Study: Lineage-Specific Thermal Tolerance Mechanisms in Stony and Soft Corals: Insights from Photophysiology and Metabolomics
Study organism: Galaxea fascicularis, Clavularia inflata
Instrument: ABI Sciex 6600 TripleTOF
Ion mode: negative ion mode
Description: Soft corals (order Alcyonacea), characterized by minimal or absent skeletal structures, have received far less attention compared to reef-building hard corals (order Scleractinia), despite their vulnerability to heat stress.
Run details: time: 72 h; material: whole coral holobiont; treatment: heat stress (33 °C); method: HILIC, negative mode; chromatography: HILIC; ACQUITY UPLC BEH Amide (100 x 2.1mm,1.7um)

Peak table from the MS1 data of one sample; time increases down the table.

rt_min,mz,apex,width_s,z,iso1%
3.04,433.243,2.2e3,7,-,-
3.05,546.180,2.8e4,4,-,-
3.05,534.198,2.1e4,4,-,-
3.05,548.177,2.0e4,3,1,14
3.05,434.896,1.6e4,4,1,23
3.05,931.516,1.3e4,2,-,-
3.05,626.343,1.2e4,4,1,29
3.05,707.293,9.8e3,2,-,-
3.05,933.516,9.2e3,3,-,-
3.05,1025.437,8.3e3,4,1,81
3.05,628.324,5.8e3,5,1,35
3.05,652.253,5.7e3,4,-,-
3.06,494.237,3.2e4,4,1,22
3.06,572.380,2.9e4,4,1,25
3.06,283.092,1.6e4,4,-,-
3.06,1027.441,1.6e4,3,1,53
3.06,246.137,1.5e4,2,-,-
3.06,353.116,1.3e4,2,-,-
3.06,654.249,1.2e4,4,-,-
3.06,385.140,1.0e4,3,-,-
3.06,610.315,8.6e3,4,1,41
3.06,319.005,8.4e3,2,-,-
3.06,578.291,8.1e3,2,-,-
3.06,757.320,6.8e3,3,-,-
3.06,948.571,5.9e3,2,1,65
3.06,710.423,5.2e3,4,-,-
3.06,360.158,5.2e3,4,-,-
3.06,457.265,4.9e3,7,-,-
3.06,1000.516,4.8e3,6,-,-
3.06,300.039,4.7e3,3,-,-
3.06,668.235,4.4e3,4,-,-
3.06,1031.442,4.2e3,4,-,-
3.06,670.225,3.7e3,4,-,-
3.06,606.129,3.2e3,3,-,-
3.06,1034.491,3.0e3,4,-,-
3.06,406.200,2.7e3,4,-,-
3.06,447.257,2.4e3,5,-,-
3.06,395.101,1.8e3,6,-,-
3.07,252.063,2.0e4,5,-,-
3.07,945.662,1.6e4,4,1,68
3.07,361.175,1.5e4,3,-,-
3.07,931.611,1.4e4,4,1,42
3.07,218.093,7.4e3,2,-,-
3.07,434.265,6.7e3,3,-,-
3.07,462.222,5.9e3,4,-,-
3.07,254.063,5.5e3,5,-,-
3.07,176.980,4.3e3,4,-,-
3.07,192.958,4.0e3,6,-,-
3.07,616.287,3.1e3,2,-,-
3.07,618.284,2.8e3,4,-,-
3.07,626.225,2.6e3,6,-,-
3.07,1033.485,2.6e3,6,-,-
3.07,592.147,2.5e3,3,-,-
3.07,231.018,2.3e3,2,-,-
3.08,655.513,2.6e4,4,1,44
3.08,134.894,1.2e4,4,-,-
3.08,155.910,1.1e4,2,-,-
3.08,157.908,7.8e3,2,-,-
3.08,367.211,6.4e3,4,-,-
3.08,136.892,4.2e3,3,-,-
3.08,522.389,4.1e3,3,-,-
3.08,687.369,2.3e3,4,-,-
3.08,604.351,2.2e3,4,-,-
3.09,687.503,1.5e4,4,1,39
3.09,255.232,1.3e4,57,1,15
3.09,226.996,1.3e4,6,-,-
3.09,173.009,8.9e3,8,-,-
3.09,413.273,8.4e3,7,-,-
3.09,506.321,7.8e3,5,1,18
3.09,734.464,7.1e3,3,-,-
3.09,243.016,7.0e3,4,-,-
3.09,652.366,5.6e3,3,-,-
3.09,507.353,5.2e3,3,-,-
3.09,526.292,5.0e3,3,-,-
3.09,191.019,4.8e3,6,-,-
3.09,134.047,4.5e3,6,-,-
3.09,601.329,3.9e3,4,-,-
3.09,620.378,3.4e3,5,-,-
3.09,123.901,2.4e3,4,-,-
3.09,134.865,2.0e3,3,-,-
3.09,125.899,1.7e3,4,-,-
3.10,594.403,3.1e4,4,-,-
3.10,529.309,8.0e3,4,-,-
3.10,576.329,7.4e3,5,1,27
3.10,371.013,6.0e3,3,-,-
3.10,139.984,4.7e3,3,-,-
3.10,653.497,4.4e3,3,-,-
3.10,301.091,3.3e3,3,-,-
3.10,686.368,3.2e3,3,-,-
3.10,224.032,2.7e3,6,-,-
3.10,186.076,2.2e3,5,-,-
3.10,228.005,2.2e3,6,-,-
3.10,1025.627,2.1e3,3,-,-
3.10,132.867,1.9e3,3,-,-
3.11,190.053,3.2e4,3,1,9
3.11,225.024,1.8e4,3,-,-
3.11,241.002,1.3e4,3,-,-
3.11,283.263,8.2e3,8,1,18
3.11,722.406,7.2e3,3,1,49
3.11,1039.680,7.0e3,4,1,52
3.11,551.381,5.7e3,4,-,-
3.11,639.483,5.1e3,4,1,44
3.11,738.383,5.1e3,3,-,-
3.11,603.347,5.1e3,5,-,-
3.11,671.474,4.7e3,4,-,-
3.11,503.282,3.4e3,4,-,-
3.11,662.393,3.3e3,3,-,-
3.11,148.043,3.3e3,3,-,-
3.11,552.579,3.2e3,4,1,37
3.11,1150.880,3.1e3,3,-,-
3.11,1136.830,2.9e3,3,-,-
3.11,491.246,2.8e3,3,-,-
3.11,918.616,2.6e3,3,-,-
3.11,685.486,2.1e3,3,-,-
3.11,288.053,2.1e3,3,-,-
3.11,566.587,2.0e3,4,-,-
3.12,1063.726,3.4e4,3,1,56
3.12,571.384,3.2e4,3,-,-
3.12,557.332,2.4e4,4,-,-
3.12,524.274,2.1e4,4,1,29
3.12,710.405,2.0e4,4,1,43
3.12,1077.775,1.9e4,3,1,50
3.12,696.354,1.9e4,4,1,41
3.12,989.688,1.7e4,4,1,52
3.12,726.384,1.1e4,4,-,-
3.12,409.233,1.1e4,3,1,19
3.12,975.631,1.0e4,3,1,55
3.12,423.285,9.6e3,3,1,24
3.12,650.396,9.4e3,5,1,30
3.12,712.332,9.3e3,4,-,-
3.12,1011.527,5.8e3,3,-,-
3.12,537.329,4.2e3,3,-,-
3.12,1053.729,4.2e3,4,-,-
3.12,431.230,2.9e3,5,-,-
3.12,672.313,2.2e3,3,-,-
3.12,405.275,2.1e3,4,-,-
3.12,449.249,1.7e3,10,-,-
3.13,1035.695,2.7e4,3,1,58
3.13,500.274,2.1e4,4,-,-
3.13,574.312,9.8e3,4,-,-
3.13,229.154,8.4e3,4,-,-
3.13,993.485,5.8e3,4,1,59
3.13,638.292,4.2e3,5,1,45
3.13,477.266,4.1e3,8,-,-
3.13,399.259,3.9e3,8,-,-
3.13,504.302,3.8e3,3,-,-
3.13,1011.651,3.6e3,2,-,-
3.13,171.138,2.1e3,8,-,-
3.13,674.309,1.8e3,6,-,-
3.14,492.343,3.2e4,5,1,25
3.14,755.426,1.4e4,3,-,-
3.14,741.373,1.3e4,3,-,-
3.14,320.116,1.3e4,3,-,-
3.14,443.283,1.0e4,6,1,21
3.14,562.304,9.9e3,5,1,20
3.14,143.071,9.5e3,5,-,-
3.14,987.671,8.6e3,3,1,57
3.14,277.048,5.8e3,3,-,-
3.14,271.226,5.7e3,5,-,-
3.14,985.654,5.0e3,3,1,48
3.14,239.092,4.2e3,8,-,-
3.14,646.409,3.4e3,4,-,-
3.14,304.000,3.2e3,3,-,-
3.14,478.781,3.0e3,4,-,-
3.14,648.378,2.8e3,3,-,-
3.14,624.416,2.8e3,4,-,-
3.14,658.328,2.2e3,3,-,-
3.14,938.496,1.9e3,7,-,-
3.14,1005.498,1.9e3,4,-,-
3.15,1186.555,3.4e4,4,1,82
3.15,138.055,3.1e4,4,1,5
3.15,142.033,1.6e4,4,1,18
3.15,162.022,9.6e3,4,-,-
3.15,328.039,9.1e3,6,-,-
3.15,200.055,8.3e3,3,-,-
3.15,120.045,8.2e3,3,-,-
3.15,388.053,5.9e3,6,1,34
3.15,282.020,5.3e3,3,-,-
3.15,515.073,5.2e3,3,-,-
3.15,1024.704,4.4e3,4,1,96
3.15,622.317,4.4e3,6,1,46
3.15,150.055,3.3e3,3,-,-
3.15,564.362,3.2e3,4,-,-
3.15,344.011,3.1e3,8,-,-
3.15,404.033,3.1e3,7,-,-
3.15,809.385,2.8e3,3,-,-
3.15,981.516,2.7e3,8,-,-
3.15,128.035,2.3e3,3,-,-
3.15,937.499,1.7e3,6,-,-
3.16,921.496,2.8e4,7,-,-
3.16,669.281,2.0e4,6,1,29
3.16,668.284,1.6e4,7,-,-
3.16,331.021,7.7e3,5,-,-
3.16,959.639,7.7e3,3,-,-
3.16,524.246,7.5e3,3,-,-
3.16,923.501,5.1e3,6,-,-
3.16,997.668,5.0e3,4,1,70
3.16,438.071,4.8e3,6,-,-
3.16,878.356,4.7e3,4,1,49
3.16,421.270,4.0e3,6,-,-
